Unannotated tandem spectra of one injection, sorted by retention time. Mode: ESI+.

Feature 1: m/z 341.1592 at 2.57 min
mz: [323.1542, 209.0395, 285.0602, 267.0799, 193.0320, 253.0561, 273.0659, 255.0627, 313.1524, 181.1361]
intensity: [1.00, 0.83, 0.66, 0.66, 0.63, 0.35, 0.34, 0.30, 0.30, 0.25]

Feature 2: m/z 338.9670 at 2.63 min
mz: [256.9642, 180.9782, 209.0782, 274.9748, 251.1251, 338.9709, 307.1507, 193.0833, 181.0835, 123.0413]
intensity: [1.00, 0.22, 0.09, 0.07, 0.04, 0.03, 0.03, 0.03, 0.02, 0.02]

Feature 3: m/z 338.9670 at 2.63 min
mz: [209.0609, 321.1580, 279.0807, 251.0912, 265.1990, 181.0175, 307.1213, 257.0699, 281.1767, 193.0501]
intensity: [1.00, 0.80, 0.66, 0.64, 0.57, 0.44, 0.41, 0.40, 0.30, 0.23]

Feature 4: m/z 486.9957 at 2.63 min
mz: [262.9809, 322.9896, 104.9920, 247.0036, 404.9928, 180.9781, 344.9857]
intensity: [1.00, 0.52, 0.33, 0.21, 0.09, 0.06, 0.05]

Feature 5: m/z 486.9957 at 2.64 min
mz: [404.9832, 344.9443, 469.2206, 427.1502, 468.2816, 399.2458, 455.2258, 413.2373, 443.0824]
intensity: [1.00, 0.63, 0.13, 0.05, 0.04, 0.04, 0.03, 0.02, 0.02]

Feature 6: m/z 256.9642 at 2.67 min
mz: [239.0520, 196.1302, 197.0883, 225.1490, 229.1050, 180.9475, 195.1451, 224.1260, 183.0157, 182.0015]
intensity: [1.00, 0.53, 0.34, 0.26, 0.22, 0.21, 0.19, 0.18, 0.17, 0.15]

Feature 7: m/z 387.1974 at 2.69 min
mz: [387.2017, 255.1201, 183.0626, 369.1665, 195.0990, 181.0834, 123.0415, 197.0783, 313.1621, 138.0651]
intensity: [1.00, 0.62, 0.31, 0.24, 0.20, 0.18, 0.12, 0.10, 0.06, 0.05]

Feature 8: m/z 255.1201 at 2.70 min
mz: [195.0578, 181.0505, 237.0533, 122.9992, 137.0153, 223.0769, 197.0721]
intensity: [1.00, 0.21, 0.13, 0.09, 0.08, 0.03, 0.02]

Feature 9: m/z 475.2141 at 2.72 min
mz: [457.1986, 443.1610, 415.1031, 387.2454, 401.1565, 458.1952, 439.2368, 433.0857, 269.1128, 393.1000]
intensity: [1.00, 0.87, 0.67, 0.36, 0.27, 0.19, 0.18, 0.15, 0.12, 0.11]

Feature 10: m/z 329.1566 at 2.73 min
mz: [255.0346, 182.9937, 136.9799, 196.9762, 246.9168, 181.0133, 311.0406, 239.0448, 122.9592, 138.0171]
intensity: [1.00, 0.38, 0.36, 0.32, 0.29, 0.24, 0.18, 0.13, 0.11, 0.07]

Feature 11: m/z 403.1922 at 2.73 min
mz: [255.1200, 197.0782, 329.1567, 123.0414, 137.0572, 211.0938, 271.1148, 183.0625, 181.0833, 195.0990]
intensity: [1.00, 0.84, 0.70, 0.66, 0.49, 0.38, 0.36, 0.35, 0.27, 0.26]

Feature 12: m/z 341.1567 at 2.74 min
mz: [209.0210, 323.1389, 267.0769, 193.0248, 183.0111, 253.0809, 281.0302, 181.0510, 223.0456, 136.9930]
intensity: [1.00, 0.78, 0.68, 0.65, 0.37, 0.34, 0.32, 0.31, 0.26, 0.25]

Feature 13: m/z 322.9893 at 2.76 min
mz: [180.9781, 322.9914, 240.9867, 265.1046, 193.0833, 265.1407, 263.1257, 235.1307, 291.1565, 209.0782]
intensity: [1.00, 0.19, 0.14, 0.11, 0.11, 0.09, 0.09, 0.07, 0.06, 0.06]

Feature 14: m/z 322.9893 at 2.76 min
mz: [305.1021, 263.0261, 291.0236, 265.0663, 193.0519, 304.0999, 235.1235, 277.1120, 221.0433, 223.0964]
intensity: [1.00, 0.57, 0.38, 0.33, 0.22, 0.21, 0.19, 0.17, 0.17, 0.15]

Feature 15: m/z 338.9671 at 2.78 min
mz: [256.9641, 180.9781, 209.0781, 274.9748, 338.9689, 251.1252, 181.0835, 307.1510, 193.0832, 123.0415]
intensity: [1.00, 0.25, 0.08, 0.07, 0.07, 0.05, 0.03, 0.03, 0.03, 0.02]

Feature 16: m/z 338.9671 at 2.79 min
mz: [321.1077, 209.0092, 251.0587, 279.0269, 307.1709, 265.0599, 281.0564, 320.1145, 181.0213, 193.0178]
intensity: [1.00, 0.78, 0.70, 0.64, 0.49, 0.48, 0.33, 0.33, 0.31, 0.27]

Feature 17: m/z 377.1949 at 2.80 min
mz: [377.1895, 359.1837, 331.1896, 275.1273, 341.1738, 303.1215, 257.1167, 343.1900, 233.1168, 313.1792]
intensity: [1.00, 0.20, 0.13, 0.12, 0.12, 0.07, 0.07, 0.07, 0.06, 0.06]

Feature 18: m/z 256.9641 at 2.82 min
mz: [239.1001, 196.1615, 225.0875, 197.1470, 211.0318, 215.1035, 181.0729, 195.2214, 240.1661, 200.9631]
intensity: [1.00, 0.32, 0.30, 0.29, 0.28, 0.24, 0.18, 0.15, 0.13, 0.12]

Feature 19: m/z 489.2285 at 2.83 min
mz: [471.2423, 457.2267, 429.1567, 415.2260, 453.2964, 401.1978, 283.0781, 472.2612, 357.1739, 255.1685]
intensity: [1.00, 0.54, 0.31, 0.23, 0.19, 0.18, 0.13, 0.12, 0.12, 0.11]

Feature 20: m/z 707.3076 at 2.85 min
mz: [675.3282, 689.3806, 676.3336, 647.1852, 688.4468, 671.3544, 677.2521, 690.4175, 663.4189, 649.4057]
intensity: [1.00, 0.60, 0.52, 0.49, 0.12, 0.10, 0.10, 0.10, 0.08, 0.07]

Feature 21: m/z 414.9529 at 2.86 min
mz: [397.1784, 255.0667, 341.1216, 266.9728, 208.9586, 327.1194, 355.0766, 256.9005, 396.2027, 283.0674]
intensity: [1.00, 0.22, 0.20, 0.18, 0.18, 0.17, 0.16, 0.16, 0.16, 0.13]

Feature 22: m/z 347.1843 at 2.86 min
mz: [347.1817, 329.1744, 259.1327, 311.1641, 217.1221, 273.1117, 305.1383, 261.1118, 287.1276, 277.1431]
intensity: [1.00, 0.71, 0.33, 0.31, 0.24, 0.20, 0.18, 0.16, 0.15, 0.14]

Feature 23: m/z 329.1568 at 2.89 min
mz: [255.0512, 183.0062, 136.9917, 311.1392, 197.0126, 181.0398, 239.0651, 122.9562, 259.0367, 269.1167]
intensity: [1.00, 0.36, 0.32, 0.32, 0.25, 0.22, 0.10, 0.10, 0.09, 0.08]

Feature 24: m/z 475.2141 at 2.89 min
mz: [457.1995, 415.1033, 387.1748, 443.1509, 401.1201, 458.1486, 431.1905, 417.1764, 456.4201, 345.0811]
intensity: [1.00, 0.56, 0.28, 0.21, 0.14, 0.12, 0.12, 0.11, 0.11, 0.10]

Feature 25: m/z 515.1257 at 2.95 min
mz: [497.2537, 445.0305, 515.1246, 390.9785, 447.0291, 479.2852, 455.1070, 496.3061, 446.0152, 457.2452]
intensity: [1.00, 0.92, 0.65, 0.52, 0.30, 0.23, 0.21, 0.13, 0.11, 0.09]

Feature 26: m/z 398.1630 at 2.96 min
mz: [256.9642, 357.1367, 289.0742, 375.1472, 307.0847, 245.0846, 393.1577, 263.0952, 271.0637, 329.1425]
intensity: [1.00, 0.75, 0.61, 0.54, 0.40, 0.19, 0.13, 0.13, 0.13, 0.10]

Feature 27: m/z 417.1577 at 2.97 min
mz: [399.1320, 357.1097, 349.0711, 330.9959, 361.0581, 375.0147, 373.1274, 292.9739, 398.3225, 355.1350]
intensity: [1.00, 0.89, 0.71, 0.30, 0.23, 0.21, 0.15, 0.11, 0.09, 0.09]

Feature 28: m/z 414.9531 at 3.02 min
mz: [397.2151, 396.3332, 347.1761, 379.2249, 355.1739, 357.1659, 345.1823, 256.9254, 339.2218, 373.1520]
intensity: [1.00, 0.16, 0.12, 0.10, 0.08, 0.07, 0.06, 0.06, 0.05, 0.05]

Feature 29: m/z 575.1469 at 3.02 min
mz: [557.2488, 515.1831, 513.2034, 556.4437, 471.1588, 539.3342, 459.1200, 461.1331, 531.2456, 558.2505]
intensity: [1.00, 0.47, 0.39, 0.24, 0.12, 0.10, 0.07, 0.07, 0.07, 0.06]

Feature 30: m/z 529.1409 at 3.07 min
mz: [511.2842, 459.0737, 405.0368, 493.2922, 461.1135, 469.2831, 510.3464, 349.1534, 475.3992, 512.2911]
intensity: [1.00, 0.50, 0.31, 0.28, 0.18, 0.14, 0.14, 0.08, 0.06, 0.06]

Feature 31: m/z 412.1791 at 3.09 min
mz: [371.1523, 389.1631, 303.0899, 321.1005, 407.1743, 245.0847, 274.1072, 339.1115, 263.0952, 343.1588]
intensity: [1.00, 0.73, 0.62, 0.46, 0.15, 0.14, 0.13, 0.11, 0.09, 0.09]

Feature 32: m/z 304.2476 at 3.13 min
mz: [304.2479, 256.2272, 122.0811, 183.1743, 286.2372]
intensity: [1.00, 0.07, 0.02, 0.02, 0.01]

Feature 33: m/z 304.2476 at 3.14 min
mz: [286.1093, 287.0550, 256.0975, 183.1092, 272.0236, 211.1020, 269.1336, 113.0214, 268.1249, 97.1126]
intensity: [1.00, 0.67, 0.31, 0.28, 0.12, 0.11, 0.11, 0.10, 0.10, 0.09]

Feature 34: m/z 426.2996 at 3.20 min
mz: [408.1458, 409.1348, 366.1076, 270.1020, 391.1433, 354.0998, 370.1524, 326.0357, 398.2300, 394.2846]
intensity: [1.00, 0.55, 0.25, 0.18, 0.17, 0.14, 0.12, 0.09, 0.08, 0.08]

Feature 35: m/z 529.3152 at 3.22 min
mz: [511.2312, 493.2584, 495.3160, 477.3116, 437.2583, 469.2130, 349.1831, 351.1786, 333.1461, 459.2210]
intensity: [1.00, 0.31, 0.27, 0.19, 0.12, 0.12, 0.12, 0.09, 0.07, 0.07]

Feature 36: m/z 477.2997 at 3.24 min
mz: [459.2703, 393.2448, 367.2015, 441.2780, 435.2639, 449.2905, 417.1917, 421.2307, 375.1862, 395.2243]
intensity: [1.00, 0.22, 0.14, 0.12, 0.11, 0.11, 0.09, 0.08, 0.07, 0.06]

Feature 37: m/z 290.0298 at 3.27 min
mz: [272.1176, 273.2242, 271.1861, 255.2005, 258.0505, 229.0823, 244.2145, 261.2030, 205.1420, 247.2294]
intensity: [1.00, 0.80, 0.60, 0.24, 0.18, 0.14, 0.14, 0.12, 0.12, 0.12]

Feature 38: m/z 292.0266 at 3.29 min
mz: [274.1718, 275.1506, 273.2026, 257.1807, 239.2240, 170.1651, 255.2291, 163.0942, 264.1370, 249.1304]
intensity: [1.00, 0.86, 0.51, 0.34, 0.15, 0.12, 0.10, 0.09, 0.09, 0.08]

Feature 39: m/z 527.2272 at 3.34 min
mz: [509.2638, 349.1505, 331.1534, 313.1462, 491.3028, 508.5146, 153.0704, 171.0398, 161.0002, 467.2520]
intensity: [1.00, 0.63, 0.16, 0.10, 0.10, 0.10, 0.09, 0.07, 0.05, 0.04]

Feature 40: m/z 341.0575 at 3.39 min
mz: [323.1478, 219.0073, 281.0814, 309.1141, 305.1761, 322.1417, 313.1768, 299.0558, 324.2505, 283.1459]
intensity: [1.00, 0.21, 0.15, 0.14, 0.13, 0.12, 0.11, 0.11, 0.09, 0.08]

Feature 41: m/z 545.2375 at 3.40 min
mz: [527.3311, 509.3414, 526.4423, 485.2639, 511.2948, 349.1650, 367.1659, 528.3117, 477.2525, 493.3098]
intensity: [1.00, 0.18, 0.14, 0.13, 0.12, 0.11, 0.10, 0.09, 0.06, 0.06]

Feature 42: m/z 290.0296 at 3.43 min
mz: [272.1604, 273.1926, 271.1914, 255.0306, 243.1479, 262.1781, 237.2084, 220.1333, 217.1247, 230.1346]
intensity: [1.00, 0.83, 0.54, 0.27, 0.11, 0.10, 0.09, 0.08, 0.08, 0.07]

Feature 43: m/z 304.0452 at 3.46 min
mz: [304.0457, 183.1741, 284.0393, 286.0611, 256.2271]
intensity: [1.00, 0.29, 0.03, 0.02, 0.01]

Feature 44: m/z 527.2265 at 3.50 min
mz: [509.2628, 349.1674, 331.1599, 153.0667, 171.0524, 313.1449, 491.3215, 508.5872, 161.0172, 467.2390]
intensity: [1.00, 0.65, 0.20, 0.12, 0.11, 0.10, 0.08, 0.07, 0.07, 0.05]

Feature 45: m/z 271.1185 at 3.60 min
mz: [253.0525, 243.0653, 210.8812, 254.1264, 229.1044, 227.1615, 252.1465, 225.0880, 213.0193, 235.1577]
intensity: [1.00, 0.32, 0.28, 0.23, 0.20, 0.15, 0.15, 0.12, 0.10, 0.10]

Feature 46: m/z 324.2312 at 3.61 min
mz: [306.1203, 307.1385, 305.1309, 222.0398, 288.1195, 291.9131, 238.0324, 220.9642, 282.1509, 236.0913]
intensity: [1.00, 0.33, 0.16, 0.13, 0.10, 0.08, 0.07, 0.06, 0.06, 0.05]

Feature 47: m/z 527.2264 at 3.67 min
mz: [509.1614, 349.0878, 331.1021, 152.9874, 171.0153, 491.2607, 313.0934, 160.9541, 467.1905, 510.2468]
intensity: [1.00, 0.53, 0.21, 0.11, 0.11, 0.11, 0.11, 0.06, 0.05, 0.05]

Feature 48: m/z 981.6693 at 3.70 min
mz: [850.6292, 737.5457, 595.4308, 963.6312, 666.5338, 624.4668, 482.4827, 851.5657, 553.3664, 755.6669]
intensity: [1.00, 0.84, 0.19, 0.18, 0.18, 0.11, 0.08, 0.08, 0.07, 0.06]

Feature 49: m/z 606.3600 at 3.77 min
mz: [507.2519, 578.3424, 493.2704, 588.3519, 530.3124, 535.3019, 408.1862, 561.3425, 394.1821, 589.3217]
intensity: [1.00, 0.72, 0.41, 0.36, 0.29, 0.24, 0.18, 0.18, 0.15, 0.13]

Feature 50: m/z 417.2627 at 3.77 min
mz: [381.2413, 417.2599, 399.2517, 331.1895, 313.1796, 343.1898, 275.1274, 363.2310, 329.2106, 225.0754]
intensity: [1.00, 0.72, 0.69, 0.32, 0.25, 0.21, 0.17, 0.15, 0.15, 0.14]

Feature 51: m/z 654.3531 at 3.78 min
mz: [636.3803, 312.0970, 637.3577, 626.3796, 619.3041, 313.1317, 541.3901, 618.3806, 622.2780, 635.4945]
intensity: [1.00, 0.90, 0.33, 0.12, 0.11, 0.10, 0.10, 0.09, 0.07, 0.07]

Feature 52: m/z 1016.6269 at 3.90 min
mz: [661.4131, 998.6348, 643.4113, 592.4498, 999.5605, 980.5698, 851.7621, 833.6802, 675.4159, 679.4590]
intensity: [1.00, 0.40, 0.24, 0.06, 0.05, 0.05, 0.04, 0.04, 0.03, 0.03]

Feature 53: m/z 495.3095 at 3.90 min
mz: [495.3133, 477.3001, 393.2411, 135.1166, 459.2900, 411.2523, 133.1009, 343.1900, 341.1740, 109.1008]
intensity: [1.00, 0.99, 0.53, 0.46, 0.42, 0.38, 0.32, 0.25, 0.20, 0.18]

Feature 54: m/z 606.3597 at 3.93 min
mz: [507.3440, 578.3953, 588.4189, 493.3181, 535.2722, 394.2195, 561.4709, 521.3481, 589.3739, 295.0821]
intensity: [1.00, 0.88, 0.58, 0.54, 0.33, 0.20, 0.19, 0.19, 0.16, 0.15]

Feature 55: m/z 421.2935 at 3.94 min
mz: [403.2834, 421.2898, 385.2732, 301.2156, 319.2262, 367.2617, 357.2781]
intensity: [1.00, 0.52, 0.15, 0.07, 0.05, 0.03, 0.02]

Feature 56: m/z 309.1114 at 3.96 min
mz: [291.1455, 290.2043, 292.2230, 273.1567, 263.1375, 195.1302, 251.2071, 267.1855, 239.0874, 265.1201]
intensity: [1.00, 0.12, 0.12, 0.11, 0.05, 0.04, 0.04, 0.04, 0.03, 0.03]

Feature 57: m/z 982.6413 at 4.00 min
mz: [609.3955, 425.2640, 591.3851, 538.3474, 356.2428, 296.1962, 328.2470, 397.2431, 510.3571, 627.4069]
intensity: [1.00, 0.61, 0.48, 0.44, 0.30, 0.30, 0.28, 0.28, 0.27, 0.27]

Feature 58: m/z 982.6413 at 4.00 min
mz: [627.3868, 609.4359, 964.6219, 851.5956, 628.1436, 558.3603, 641.5847]
intensity: [1.00, 0.23, 0.16, 0.04, 0.03, 0.03, 0.02]

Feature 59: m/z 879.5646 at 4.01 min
mz: [861.5276, 766.5239, 808.4932, 851.5775, 737.5269, 834.5489, 695.4418, 624.4311, 653.3399, 582.3259]
intensity: [1.00, 0.86, 0.46, 0.34, 0.32, 0.29, 0.26, 0.15, 0.12, 0.12]

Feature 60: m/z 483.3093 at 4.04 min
mz: [465.2998, 483.3133, 447.2896, 135.1165, 395.2568, 133.1009, 397.2358, 147.0802, 225.0751, 243.1739]
intensity: [1.00, 0.98, 0.63, 0.57, 0.46, 0.25, 0.24, 0.23, 0.22, 0.21]

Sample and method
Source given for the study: soil microbial community
Instrument: LTQ Orbitrap Velos Pro
Treatment: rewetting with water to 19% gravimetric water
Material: arid grassland soil
Method: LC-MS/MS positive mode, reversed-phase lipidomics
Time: 180 min after wet-up
Dataset: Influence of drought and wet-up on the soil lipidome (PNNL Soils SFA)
